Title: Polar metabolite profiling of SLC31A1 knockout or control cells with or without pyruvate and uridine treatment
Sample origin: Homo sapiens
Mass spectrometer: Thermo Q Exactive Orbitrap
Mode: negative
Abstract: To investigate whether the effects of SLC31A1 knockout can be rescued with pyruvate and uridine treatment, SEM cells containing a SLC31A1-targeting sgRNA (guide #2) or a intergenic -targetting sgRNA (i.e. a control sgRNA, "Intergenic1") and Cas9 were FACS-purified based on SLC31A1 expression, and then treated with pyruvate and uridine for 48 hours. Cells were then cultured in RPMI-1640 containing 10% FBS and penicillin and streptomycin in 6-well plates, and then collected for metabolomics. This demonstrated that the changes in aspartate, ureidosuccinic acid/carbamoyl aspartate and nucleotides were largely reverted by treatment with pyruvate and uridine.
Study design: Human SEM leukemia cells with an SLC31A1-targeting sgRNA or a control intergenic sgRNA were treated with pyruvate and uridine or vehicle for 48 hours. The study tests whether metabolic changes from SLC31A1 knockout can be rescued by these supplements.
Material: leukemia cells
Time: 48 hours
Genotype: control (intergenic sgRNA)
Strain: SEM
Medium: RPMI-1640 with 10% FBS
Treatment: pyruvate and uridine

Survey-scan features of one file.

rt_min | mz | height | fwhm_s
6.19 | 139.989 | 5.2e6 | 9
6.19 | 426.938 | 4.4e6 | 3
6.19 | 391.033 | 2.5e6 | 6
6.19 | 364.991 | 2.2e6 | 3
6.19 | 98.743 | 2.0e6 | 21
6.19 | 154.963 | 1.7e6 | 7
6.22 | 111.009 | 1.9e6 | 18
6.34 | 89.024 | 8.7e6 | 12
6.56 | 89.024 | 8.4e6 | 7
6.56 | 111.009 | 2.2e6 | 15
6.63 | 245.015 | 2.3e6 | 26
6.64 | 362.993 | 1.4e7 | 27
6.66 | 275.013 | 1.4e7 | 28
6.69 | 173.009 | 1.5e7 | 40
6.74 | 394.965 | 2.4e8 | 2
6.74 | 257.982 | 7.6e7 | 2
6.74 | 306.986 | 3.5e7 | 2
6.74 | 790.942 | 1.2e7 | 6
6.74 | 138.986 | 1.1e7 | 6
6.74 | 152.989 | 8.6e6 | 6
6.74 | 229.987 | 8.0e6 | 2
6.74 | 350.976 | 4.2e6 | 2
6.74 | 426.938 | 3.9e6 | 2
6.74 | 276.987 | 2.7e6 | 2
6.74 | 260.993 | 2.0e6 | 2
6.74 | 122.991 | 1.7e6 | 6
6.79 | 75.009 | 2.3e6 | 5
6.81 | 365.036 | 2.1e6 | 12
6.83 | 394.966 | 1.1e8 | 3
6.83 | 257.982 | 1.8e7 | 3
6.83 | 306.986 | 1.6e7 | 3
6.83 | 426.938 | 3.1e6 | 3
6.86 | 355.052 | 4.7e6 | 9
6.86 | 163.025 | 4.2e6 | 18
6.89 | 89.024 | 8.4e6 | 6
6.91 | 75.009 | 7.8e6 | 6
6.99 | 75.009 | 1.9e7 | 6
7.04 | 364.992 | 7.0e7 | 12
7.04 | 128.035 | 2.5e7 | 15
7.04 | 119.035 | 2.3e7 | 15
7.04 | 249.062 | 2.3e6 | 19
7.04 | 146.046 | 2.3e6 | 6
7.04 | 142.015 | 1.9e6 | 15
7.04 | 120.999 | 1.8e6 | 12
7.06 | 321.001 | 1.8e6 | 12
7.06 | 75.009 | 2.5e7 | 7
7.06 | 89.024 | 1.4e7 | 16
7.06 | 172.025 | 1.0e7 | 13
7.06 | 383.047 | 6.0e6 | 8
7.06 | 115.004 | 5.9e6 | 13
7.06 | 391.033 | 5.3e6 | 9
7.06 | 274.000 | 4.0e6 | 8
7.06 | 99.009 | 2.4e6 | 36
7.06 | 101.024 | 2.1e6 | 15
7.06 | 105.019 | 1.7e6 | 10
7.08 | 333.019 | 2.6e6 | 13
7.09 | 191.020 | 2.6e7 | 16
7.11 | 129.019 | 1.8e7 | 21
7.11 | 114.056 | 3.2e6 | 18
7.14 | 75.009 | 1.6e7 | 4
7.16 | 394.966 | 5.9e7 | 3
7.16 | 257.982 | 1.4e7 | 3
7.16 | 306.986 | 8.1e6 | 3
7.16 | 105.019 | 1.3e7 | 4
7.16 | 181.992 | 4.1e6 | 101
7.16 | 138.002 | 2.9e6 | 103
7.16 | 303.036 | 2.0e6 | 36
7.18 | 261.062 | 3.8e7 | 22
7.18 | 367.007 | 1.9e6 | 47
7.18 | 461.075 | 1.8e6 | 21
7.21 | 75.009 | 1.1e7 | 13
7.21 | 171.030 | 9.0e6 | 22
7.24 | 105.019 | 3.4e7 | 6
7.29 | 219.032 | 6.9e6 | 13
7.29 | 218.035 | 1.8e6 | 12
7.29 | 293.052 | 1.8e6 | 40
7.29 | 305.033 | 1.8e6 | 18
7.29 | 375.075 | 1.8e6 | 15
7.31 | 190.094 | 1.8e6 | 15
7.41 | 94.981 | 4.6e6 | 40
7.41 | 257.031 | 2.1e6 | 15
7.49 | 130.015 | 6.1e6 | 12
7.51 | 365.993 | 4.1e6 | 20
7.51 | 323.062 | 3.5e6 | 20
7.56 | 394.965 | 5.8e7 | 3
7.56 | 257.981 | 1.7e7 | 3
7.56 | 306.986 | 8.0e6 | 3
7.56 | 138.986 | 2.7e6 | 6
7.56 | 229.987 | 1.8e6 | 3
7.66 | 394.965 | 2.0e8 | 3
7.66 | 257.981 | 8.8e7 | 3
7.66 | 306.985 | 3.3e7 | 3
7.66 | 138.986 | 1.3e7 | 6
7.66 | 130.015 | 1.0e7 | 20
7.66 | 229.987 | 9.6e6 | 3
7.66 | 152.989 | 8.0e6 | 6
7.66 | 277.037 | 6.7e6 | 3
7.66 | 169.992 | 5.2e6 | 6
7.66 | 219.032 | 5.1e6 | 6
7.66 | 364.991 | 4.8e6 | 3
